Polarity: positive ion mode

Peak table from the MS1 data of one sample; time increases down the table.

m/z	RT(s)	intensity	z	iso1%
186.956	7	5.8e1	-	-
182.970	10	3.8e1	-	-
142.963	15	3.2e1	-	-
139.968	18	3.1e1	-	-
102.014	21	3.4e1	-	-
145.933	24	4.2e1	-	-
117.936	27	4.2e1	-	-
130.009	30	3.0e1	-	-
145.930	37	4.0e1	-	-
158.002	38	4.7e1	-	-
118.944	38	4.1e1	-	-
135.946	38	3.6e1	-	-
129.140	40	4.5e1	-	-
186.958	41	4.4e1	-	-
112.112	41	4.0e1	-	-
123.042	43	7.5e1	-	-
100.025	43	7.1e1	-	-
642.882	43	6.9e1	-	-
265.934	43	6.2e1	-	-
415.877	43	6.1e1	-	-
267.932	43	4.8e1	-	-
110.267	43	4.7e1	-	-
151.953	43	4.6e1	-	-
241.997	43	4.3e1	-	-
231.917	43	3.5e1	-	-
201.977	43	1.0e2	-	-
202.972	43	1.0e2	1	22
183.967	43	7.9e1	-	-
641.886	43	7.3e1	-	-
410.922	43	7.2e1	-	-
639.884	43	7.0e1	-	-
412.921	43	7.0e1	-	-
384.925	43	7.0e1	-	-
214.916	43	6.9e1	-	-
149.956	43	6.6e1	-	-
383.928	43	6.2e1	-	-
222.910	43	5.4e1	-	-
129.026	43	5.0e1	-	-
133.001	43	4.8e1	-	-
270.946	43	4.5e1	-	-
152.040	43	3.8e1	-	-
203.924	43	3.8e1	-	-
156.016	43	3.4e1	-	-
153.035	43	3.2e1	-	-
442.874	43	3.2e1	-	-
525.906	43	3.1e1	-	-
125.988	44	1.1e2	-	-
268.949	44	9.2e1	-	-
312.917	44	5.8e1	-	-
296.941	44	5.1e1	-	-
414.879	44	4.8e1	-	-
130.017	44	3.7e1	-	-
132.135	44	3.7e1	-	-
115.988	44	3.2e1	-	-
105.003	45	5.7e1	-	-
1139.420	47	1.1e2	-	-
1288.354	47	6.2e1	-	-
131.056	50	1.1e2	-	-
133.061	50	1.0e2	-	-
184.075	50	9.5e1	-	-
275.850	50	8.6e1	-	-
414.755	50	8.2e1	-	-
101.071	50	4.8e1	-	-
105.113	51	1.1e2	-	-
291.132	51	3.9e1	-	-
102.056	52	9.2e1	-	-
301.047	53	5.3e1	-	-
605.017	54	5.8e1	-	-
174.040	55	6.6e1	-	-
265.013	55	4.5e1	-	-
258.113	55	3.6e1	-	-
263.087	56	1.1e2	-	-
476.166	56	9.7e1	-	-
448.168	56	9.7e1	-	-
475.180	56	9.1e1	-	-
739.162	56	9.0e1	1	39
189.041	56	6.1e1	-	-
115.040	56	5.9e1	-	-
1179.247	56	4.3e1	-	-
264.086	56	3.4e1	-	-
482.106	56	1.0e2	-	-
856.090	56	9.3e1	-	-
124.039	56	8.8e1	-	-
163.062	56	8.6e1	-	-
504.176	56	8.6e1	-	-
804.135	56	7.4e1	-	-
570.120	56	7.3e1	-	-
132.049	56	5.7e1	-	-
133.058	56	5.1e1	-	-
157.014	56	4.8e1	-	-
247.056	56	4.7e1	-	-
432.173	56	4.6e1	-	-
141.019	56	4.3e1	-	-
225.017	56	4.3e1	-	-
143.034	56	3.7e1	-	-
931.071	57	4.7e1	-	-
289.095	57	4.6e1	-	-
264.021	57	4.6e1	-	-
967.001	57	4.5e1	-	-
337.092	57	4.5e1	-	-
